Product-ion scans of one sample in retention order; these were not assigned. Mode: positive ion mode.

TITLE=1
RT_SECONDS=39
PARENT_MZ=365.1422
m/z	abundance
343.009	1000
264.079	972
317.116	972
229.101	889
216.955	861
241.101	834
338.964	834
285.019	778
345.080	778
363.156	778
237.030	750
363.211	750
193.962	722
210.086	722
331.907	722
304.182	695
174.025	667
176.935	667
218.933	667
338.220	667
145.048	639
323.162	639
265.024	611
256.795	583
225.118	556
256.984	556
157.042	528
238.052	500
250.946	500
123.054	472
244.095	472
363.286	472
//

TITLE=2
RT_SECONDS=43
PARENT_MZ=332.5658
m/z	abundance
149.059	1000
123.054	234
136.060	124
150.060	115
137.063	101
97.026	78
277.972	56
105.034	54
226.146	53
149.025	47
167.062	43
215.160	43
156.072	40
205.078	39
235.072	39
271.053	37
131.045	36
243.055	36
329.087	36
98.986	34
242.151	34
105.016	31
239.236	31
//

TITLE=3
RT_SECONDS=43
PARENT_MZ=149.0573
m/z	abundance
149.060	1000
105.032	271
122.019	76
132.101	69
128.020	45
144.982	40
88.022	35
106.037	35
130.085	35
126.939	33
124.986	27
132.005	24
//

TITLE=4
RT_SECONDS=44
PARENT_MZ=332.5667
m/z	abundance
149.061	1000
123.054	234
136.063	172
150.066	99
97.030	86
288.926	47
222.005	44
145.089	41
308.011	41
313.294	41
84.045	38
105.045	35
106.035	35
254.998	35
98.029	33
181.084	31
229.013	31
253.089	31
//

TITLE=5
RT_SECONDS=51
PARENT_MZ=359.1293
m/z	abundance
83.087	1000
163.078	627
180.074	152
84.089	149
316.048	117
164.077	114
357.086	101
205.046	88
198.087	85
290.066	85
224.031	82
294.991	82
149.065	80
142.089	77
135.935	74
316.019	72
272.053	69
323.108	69
181.055	66
188.042	66
211.998	66
229.021	66
201.009	64
238.945	64
239.998	64
155.118	61
184.112	61
231.993	61
292.015	61
356.106	61
316.163	59
343.231	59
143.122	56
252.001	56
341.122	56
199.991	53
//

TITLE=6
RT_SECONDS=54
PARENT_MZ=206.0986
m/z	abundance
188.071	1000
146.061	401
159.093	114
144.080	112
189.072	88
118.065	84
132.080	53
143.072	41
190.078	39
//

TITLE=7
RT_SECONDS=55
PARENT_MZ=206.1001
m/z	abundance
188.070	1000
146.061	302
189.074	145
144.080	102
118.065	91
159.094	91
170.059	51
143.072	48
132.081	33
//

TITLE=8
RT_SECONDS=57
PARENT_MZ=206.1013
m/z	abundance
188.071	1000
146.060	381
144.082	159
189.073	144
118.065	132
143.073	83
132.081	82
159.093	75
170.064	60
//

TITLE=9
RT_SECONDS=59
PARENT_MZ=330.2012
m/z	abundance
149.059	1000
217.120	412
105.033	244
328.160	168
136.061	145
86.096	130
98.983	96
149.030	81
175.099	81
189.004	78
314.210	75
150.133	72
151.152	72
123.058	70
134.010	70
247.214	70
284.923	70
311.296	70
186.108	67
142.127	64
149.087	61
222.092	61
199.147	58
306.914	58
130.049	52
190.870	52
323.053	49
211.143	46
236.019	46
//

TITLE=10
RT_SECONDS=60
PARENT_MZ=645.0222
m/z	abundance
415.983	1000
641.413	770
642.097	667
83.022	583
568.828	583
145.015	563
511.025	521
590.007	521
441.181	500
456.994	500
467.067	500
217.067	479
309.049	479
516.350	479
470.335	458
585.888	458
337.214	437
365.937	437
424.399	437
548.961	437
232.075	417
468.978	417
571.249	417
256.966	396
221.022	375
337.102	375
466.532	375
558.074	375
622.027	375
628.584	375
350.146	354
425.163	354
601.948	354
602.008	354
490.286	333
//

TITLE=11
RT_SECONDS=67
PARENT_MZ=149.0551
m/z	abundance
105.031	1000
137.028	531
116.003	375
124.992	375
133.031	359
134.013	344
91.048	281
122.014	281
//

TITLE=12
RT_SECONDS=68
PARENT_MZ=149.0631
m/z	abundance
149.060	1000
137.041	83
84.015	61
99.006	61
97.064	53
105.032	49
//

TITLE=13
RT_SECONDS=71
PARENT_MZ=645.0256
m/z	abundance
337.119	1000
562.164	741
384.874	722
367.394	704
525.406	556
188.136	537
384.903	518
416.992	518
622.008	518
410.050	482
481.131	482
407.043	463
514.515	463
341.411	444
415.836	426
565.727	426
622.053	426
421.305	408
449.957	408
210.899	389
511.480	389
540.427	370
567.415	370
407.081	352
356.212	333
434.665	333
292.958	315
294.977	315
444.125	315
499.278	315
531.835	315
542.933	315
590.946	315
//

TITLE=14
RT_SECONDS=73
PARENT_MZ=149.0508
m/z	abundance
105.031	1000
132.004	585
132.099	400
104.009	277
108.987	277
89.938	223
130.049	216
130.090	154
145.028	154
//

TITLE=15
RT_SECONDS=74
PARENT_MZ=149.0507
m/z	abundance
105.035	1000
132.002	525
80.016	463
95.039	425
130.084	350
87.044	338
111.043	338
84.955	313
121.028	250
//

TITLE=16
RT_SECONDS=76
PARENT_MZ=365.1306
m/z	abundance
365.136	1000
242.041	104
153.063	91
163.077	91
191.024	91
342.944	88
267.052	82
297.820	82
228.069	76
278.050	76
139.060	73
191.062	73
256.132	73
258.150	66
263.906	66
201.012	63
220.132	63
305.896	63
307.023	63
321.108	60
260.780	57
199.042	54
235.146	54
256.989	54
284.333	54
316.954	54
243.010	50
244.051	50
//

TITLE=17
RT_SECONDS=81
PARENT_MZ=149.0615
m/z	abundance
149.060	1000
105.032	159
105.018	79
78.041	59
107.083	50
122.025	46
94.064	36
131.998	33
//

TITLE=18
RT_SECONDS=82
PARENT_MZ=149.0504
m/z	abundance
105.033	1000
132.007	640
106.036	560
128.014	400
138.004	360
104.052	347
108.959	347
108.919	307
122.020	307
130.087	307
88.938	293
113.960	267
84.961	253
89.996	253
132.103	213
//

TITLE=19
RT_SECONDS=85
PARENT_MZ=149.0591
m/z	abundance
149.060	1000
128.025	109
87.045	103
132.004	97
97.008	80
102.054	71
105.034	54
//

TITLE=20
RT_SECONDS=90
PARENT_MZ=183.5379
m/z	abundance
162.032	1000
159.969	433
97.970	334
153.029	299
171.040	250
113.964	227
141.963	227
162.056	227
123.044	209
131.977	192
153.185	105
142.033	99
149.042	99
114.091	93
145.049	93
179.023	84
143.996	81
155.974	81
151.024	76
164.981	76
125.984	64
115.984	61
179.950	61
180.031	61
132.961	58
157.146	58
173.155	58
159.011	55
168.059	47
//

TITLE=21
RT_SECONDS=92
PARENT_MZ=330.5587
m/z	abundance
149.060	1000
162.057	242
282.035	215
150.062	129
208.061	97
105.031	69
163.060	60
321.687	58
193.016	55
219.012	55
127.084	47
210.041	46
230.049	46
282.917	46
284.119	46
163.077	44
298.896	44
227.044	42
254.038	42
306.906	40
239.931	33
255.209	33
256.048	31
289.074	31
//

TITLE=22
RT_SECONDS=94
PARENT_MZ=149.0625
m/z	abundance
149.059	1000
105.034	194
147.016	82
119.022	55
102.053	54
92.047	41
116.964	39
105.976	38
103.904	35
84.958	33
102.973	31
87.044	29
144.978	25
//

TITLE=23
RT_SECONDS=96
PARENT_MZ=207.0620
m/z	abundance
162.055	1000
190.049	178
134.060	105
163.059	68
144.045	45
//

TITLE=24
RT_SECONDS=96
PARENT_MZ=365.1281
m/z	abundance
181.943	1000
141.071	837
179.233	715
252.741	674
82.023	653
353.874	653
307.297	572
339.232	572
344.978	551
296.982	531
336.938	531
192.027	510
302.177	510
340.898	510
199.973	490
238.963	490
336.178	490
297.214	469
264.870	428
282.984	428
294.974	428
359.251	428
243.098	408
347.956	408
232.099	388
337.186	388
295.036	367
179.105	347
249.020	347
129.095	327
167.038	327
363.244	327
//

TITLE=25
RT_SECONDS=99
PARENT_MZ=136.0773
m/z	abundance
136.076	1000
121.054	118
118.921	75
78.999	56
97.008	43
//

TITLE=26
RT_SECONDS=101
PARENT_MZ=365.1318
m/z	abundance
365.135	1000
110.070	108
290.922	101
218.112	88
259.007	88
269.909	88
303.006	88
318.229	85
85.028	82
207.076	82
357.239	82
303.886	78
139.015	75
151.086	72
219.056	72
131.988	65
190.965	65
263.911	65
267.051	65
271.007	62
271.787	59
338.192	56
120.088	52
//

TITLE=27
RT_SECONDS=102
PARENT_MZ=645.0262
m/z	abundance
375.971	1000
130.055	948
507.468	921
572.783	895
337.104	842
518.005	790
496.918	763
346.382	737
492.960	711
533.436	685
567.496	685
186.076	658
442.870	658
469.386	632
471.940	632
577.053	632
326.969	579
416.956	579
470.009	579
409.840	553
599.297	553
347.978	527
382.877	527
369.915	500
494.537	500
501.021	500
533.221	500
274.976	474
408.065	474
370.903	448
432.971	448
517.025	448
563.132	448
571.364	421
621.197	421
//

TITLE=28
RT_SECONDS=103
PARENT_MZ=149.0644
m/z	abundance
105.033	1000
99.015	257
130.050	250
132.986	183
91.054	176
80.996	169
131.023	169
130.988	149
131.094	135
122.016	122
135.011	122
//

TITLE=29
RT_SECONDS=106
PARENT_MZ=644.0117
m/z	abundance
644.011	1000
563.469	104
465.977	101
444.120	85
370.877	80
354.965	74
621.019	72
122.048	69
152.059	69
409.043	64
138.055	61
501.008	59
186.081	56
483.130	56
501.251	56
324.773	53
542.891	53
235.050	51
376.949	51
386.295	51
540.934	51
595.830	51
205.083	48
494.465	48
126.051	45
338.094	43
//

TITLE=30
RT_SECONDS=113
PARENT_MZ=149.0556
m/z	abundance
105.033	1000
122.021	206
85.048	134
114.027	134
131.004	113
126.060	109
126.129	105
106.035	84
130.083	84
//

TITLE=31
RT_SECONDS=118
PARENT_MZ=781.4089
m/z	abundance
781.417	1000
187.109	510
355.200	260
367.195	200
553.299	198
229.128	134
199.112	122
368.207	97
188.110	77
274.099	64
181.104	62
469.949	59
596.301	57
339.203	55
209.094	54
171.113	51
501.121	50
711.018	50
169.098	48
270.147	46
620.079	46
200.109	43
528.509	43
352.110	41
357.215	41
626.960	41
756.947	41
298.918	40
580.528	40
593.046	40
644.023	40
645.344	40
224.136	39
278.150	39
349.195	39
356.202	39
//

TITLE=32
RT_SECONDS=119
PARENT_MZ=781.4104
m/z	abundance
781.412	1000
187.108	403
355.198	217
367.198	118
553.301	98
199.110	90
181.099	83
171.113	56
356.208	50
466.231	45
554.295	45
368.200	42
229.121	41
223.052	38
456.280	38
595.310	38
660.766	38
400.927	36
193.099	35
553.614	35
698.380	35
209.103	32
296.160	32
209.087	31
381.185	31
408.070	31
535.284	31
188.176	30
629.319	30
124.941	28
338.208	28
459.963	28
617.269	27
171.084	27
182.087	27
293.076	27
//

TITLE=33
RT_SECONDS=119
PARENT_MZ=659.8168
m/z	abundance
204.088	1000
186.075	455
126.053	354
366.147	278
187.114	244
578.793	184
144.069	171
579.291	171
657.624	167
168.065	161
477.254	161
173.098	147
142.945	144
408.334	141
527.797	127
657.359	127
355.158	117
446.171	117
541.949	117
621.414	117
487.519	114
598.961	114
460.001	110
97.024	107
479.205	107
482.914	107
579.803	107
599.644	107
201.126	100
254.145	100
281.129	97
475.015	97
503.262	97
96.042	94
192.895	94
428.025	94
//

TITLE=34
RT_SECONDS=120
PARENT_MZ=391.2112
m/z	abundance
187.110	1000
199.106	229
229.120	181
368.207	174
289.126	164
181.096	130
213.126	119
171.109	113
328.137	109
367.186	109
388.939	109
86.095	106
279.163	106
182.103	102
302.132	102
147.114	99
201.128	99
197.049	96
380.105	96
237.003	89
389.675	89
188.107	85
294.038	85
356.655	85
387.836	85
103.078	82
277.145	82
339.224	82
360.667	82
384.193	82
234.122	78
241.185	78
338.209	78
183.025	72
389.176	72
232.088	68
//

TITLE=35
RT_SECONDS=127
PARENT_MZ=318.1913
m/z	abundance
318.188	1000
259.122	301
175.095	219
111.083	209
85.028	186
157.086	176
150.064	143
214.047	99
114.058	97
237.111	87
266.027	84
279.947	82
288.022	82
262.111	74
150.043	71
217.036	71
209.177	69
257.025	66
129.090	64
169.061	64
270.117	64
116.072	61
213.124	61
267.110	61
146.057	59
149.066	59
126.091	56
235.061	56
248.019	56
151.067	54
167.122	54
257.096	54
294.031	54
243.170	51
257.129	51
303.180	48
//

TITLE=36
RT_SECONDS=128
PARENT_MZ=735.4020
m/z	abundance
735.408	1000
371.196	890
266.149	309
372.195	259
274.138	245
167.121	227
169.092	178
294.178	158
371.144	142
337.223	140
664.374	128
169.136	108
276.154	108
365.222	103
126.053	101
266.032	98
204.043	96
252.136	92
423.076	92
267.145	80
544.130	78
665.371	78
398.086	76
451.046	73
592.742	73
187.076	71
645.855	71
217.118	69
222.095	69
430.963	69
459.111	69
474.984	69
521.234	69
199.102	64
484.412	64
560.611	64
//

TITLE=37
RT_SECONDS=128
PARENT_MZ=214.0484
m/z	abundance
214.048	1000
84.960	112
167.071	98
107.087	80
133.062	68
153.040	68
123.083	61
143.997	61
210.082	49
156.114	42
//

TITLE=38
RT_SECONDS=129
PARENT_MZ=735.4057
m/z	abundance
371.194	1000
735.406	994
365.215	267
372.197	251
274.136	173
169.096	163
266.150	124
664.359	122
337.235	100
294.179	92
177.090	84
567.327	84
367.146	80
236.029	78
304.056	72
251.104	70
691.549	70
266.189	68
238.149	66
425.446	66
266.113	60
303.242	60
141.107	58
434.090	58
169.132	56
171.999	56
278.052	56
475.132	56
541.069	56
664.314	56
493.278	54
527.694	54
719.342	54
267.151	52
269.173	52
353.188	52
//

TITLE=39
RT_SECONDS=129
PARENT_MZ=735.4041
m/z	abundance
735.409	1000
371.192	846
274.140	327
141.101	320
664.386	284
372.191	265
266.147	219
294.175	160
171.113	147
314.996	144
364.025	134
365.221	124
700.540	121
310.215	118
347.162	118
385.151	118
462.261	114
622.024	114
665.372	111
169.096	108
584.024	108
199.106	101
371.080	101
434.280	101
609.968	101
554.552	98
567.323	98
138.055	95
267.145	95
318.898	95
320.066	95
268.147	91
343.189	91
666.586	88
138.035	85
472.293	85
//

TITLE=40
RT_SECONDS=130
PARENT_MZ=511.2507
m/z	abundance
204.086	1000
385.209	745
186.075	507
126.054	414
171.114	351
288.155	299
366.137	178
167.118	164
205.093	159
386.211	133
144.067	131
217.117	105
187.075	96
423.094	93
196.116	89
421.237	89
160.026	84
386.039	84
409.025	79
156.010	77
168.067	77
179.131	77
298.181	77
313.194	77
322.024	77
487.264	77
488.733	77
366.107	75
224.117	72
415.674	72
175.936	70
473.207	70
485.996	70
241.099	68
345.028	65
363.007	65
//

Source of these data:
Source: Homo sapiens
Mass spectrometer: impact
Material: feces
Clinical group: healthy
Extract: ethanol-water (9:1)
Time: day 6
Method: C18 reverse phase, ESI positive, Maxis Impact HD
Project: Malawi Legume Study
Accession: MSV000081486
